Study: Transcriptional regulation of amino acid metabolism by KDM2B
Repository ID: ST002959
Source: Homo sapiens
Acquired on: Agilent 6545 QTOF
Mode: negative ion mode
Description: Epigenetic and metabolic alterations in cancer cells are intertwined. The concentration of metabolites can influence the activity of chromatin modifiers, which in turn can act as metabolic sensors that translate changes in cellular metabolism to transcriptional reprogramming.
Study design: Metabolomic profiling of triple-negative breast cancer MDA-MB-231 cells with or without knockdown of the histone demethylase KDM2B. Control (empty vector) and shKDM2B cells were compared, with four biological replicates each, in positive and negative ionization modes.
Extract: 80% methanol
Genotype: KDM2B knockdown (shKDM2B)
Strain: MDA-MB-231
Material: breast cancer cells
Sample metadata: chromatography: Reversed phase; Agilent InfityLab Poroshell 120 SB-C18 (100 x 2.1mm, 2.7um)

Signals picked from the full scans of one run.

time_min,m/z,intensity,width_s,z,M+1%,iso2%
1.58,531.9583,5.3e4,4,-,-,-
1.58,646.0356,5.2e4,4,-,-,-
1.59,170.9433,2.5e5,10,-,-,-
1.59,198.9172,2.1e5,10,-,-,-
1.59,137.0342,1.5e5,3,-,-,-
1.59,245.0305,1.5e5,3,-,-,-
1.59,195.8099,1.3e5,9,-,-,-
1.59,394.0453,1.2e5,4,-,-,-
1.59,147.0285,7.8e4,5,-,-,-
1.59,244.9231,7.5e4,4,-,-,-
1.59,434.0651,6.7e4,4,-,-,-
1.59,416.0283,5.9e4,4,-,-,-
1.59,301.0654,5.3e4,3,-,-,-
1.60,142.9950,4.2e5,7,-,-,-
1.60,248.9599,4.1e5,4,-,-,-
1.60,180.9720,2.8e5,8,-,-,-
1.60,248.0402,1.7e5,3,-,-,-
1.60,173.0057,1.6e5,4,-,-,-
1.60,176.0361,1.5e5,8,-,-,-
1.60,232.9439,1.1e5,10,-,-,-
1.60,384.0304,7.3e4,4,-,-,-
1.60,219.0093,5.2e4,4,-,-,-
1.60,210.9829,4.8e4,9,-,-,-
1.60,255.0599,4.8e4,3,-,-,-
1.60,170.0228,4.3e4,3,-,-,-
1.61,410.0274,1.7e5,4,-,-,-
1.61,166.0499,1.4e5,4,-,-,-
1.61,548.0962,4.4e4,6,-,-,-
1.62,388.0134,3.7e5,2,-,-,-
1.62,360.0480,2.6e5,8,-,-,-
1.62,835.0569,2.1e5,3,-,-,-
1.62,679.1081,1.8e5,2,1,50,-
1.62,454.0044,8.0e4,2,-,-,-
1.62,193.0344,5.0e4,9,-,-,-
1.63,813.0722,3.8e5,8,-,-,-
1.63,669.1353,3.6e5,3,1,17,-
1.63,964.2082,3.5e5,2,-,-,-
1.63,206.0662,3.3e5,5,-,-,-
1.63,733.1187,3.1e5,3,-,-,-
1.63,420.0698,2.5e5,3,-,-,-
1.63,710.0791,1.7e5,8,-,-,-
1.63,651.1161,1.3e5,7,-,-,-
1.63,749.1003,1.2e5,7,-,-,-
1.63,111.0186,1.1e5,15,-,-,-
1.63,310.0775,8.5e4,5,-,-,-
1.63,935.1392,8.3e4,6,-,-,-
1.63,732.0609,6.0e4,3,-,-,-
1.65,711.1375,4.3e5,4,1,34,-
1.65,278.1247,3.5e5,8,-,-,-
1.65,260.0704,2.9e5,6,-,-,-
1.65,667.1323,2.8e5,3,1,34,-
1.65,931.2359,2.4e5,3,1,57,-
1.65,254.0775,1.7e5,6,-,-,-
1.65,866.6585,1.4e5,4,2,73,-
1.65,942.7290,8.8e4,3,-,-,-
1.65,913.1602,8.2e4,7,-,-,-
1.66,288.0659,4.3e5,8,1,20,-
1.66,336.0507,4.2e5,8,-,-,-
1.66,643.1708,3.8e5,3,-,-,-
1.66,629.1557,3.3e5,3,-,-,-
1.66,320.0549,2.3e5,6,-,-,-
1.66,1085.2776,2.1e5,4,2,117,-
1.66,370.0554,1.8e5,5,-,-,-
1.66,952.2353,1.5e5,3,-,-,-
1.66,661.1457,1.3e5,4,-,-,-
1.66,406.0380,1.2e5,6,-,-,-
1.66,390.0383,1.2e5,3,-,-,-
1.66,744.1274,1.0e5,5,-,-,-
1.66,274.1049,9.3e4,6,-,-,-
1.66,1018.2189,9.2e4,4,-,-,-
1.66,129.0544,6.3e4,21,-,-,-
1.66,976.2191,4.9e4,3,-,-,-
1.67,694.1286,3.3e5,5,1,41,-
1.67,1098.2567,3.2e5,3,2,75,-
1.67,130.0496,2.9e5,6,-,-,-
1.67,305.0869,1.7e5,6,-,-,-
1.67,692.1121,1.4e5,5,-,-,-
1.67,538.1460,1.3e5,3,-,-,-
1.67,1109.2464,1.3e5,5,2,74,-
1.67,945.2176,1.1e5,3,-,-,-
1.67,726.1178,1.1e5,3,-,-,-
1.67,595.1504,9.6e4,6,-,-,-
1.67,321.0625,9.5e4,6,-,-,-
1.67,665.1126,7.7e4,6,-,-,-
1.67,791.1041,7.1e4,5,-,-,-
1.67,228.0981,7.0e4,5,-,-,-
1.67,292.0611,6.9e4,4,-,-,-
1.67,431.0916,5.0e4,10,-,-,-
1.68,204.0325,1.7e5,6,-,-,-
1.68,249.0549,1.5e5,5,-,-,-
1.68,210.0878,5.0e4,6,-,-,-
1.69,662.6037,1.9e5,3,-,-,-
1.69,708.1092,1.6e5,6,-,-,-
1.69,555.1075,1.6e5,4,-,-,-
1.69,752.1337,1.6e5,4,1,47,-
1.69,419.4459,1.2e5,5,-,-,-
1.69,837.1487,6.7e4,3,-,-,-
1.69,279.1273,4.8e4,7,-,-,-
1.70,124.9997,3.3e5,6,-,-,-
1.70,418.0904,1.9e5,4,-,-,-
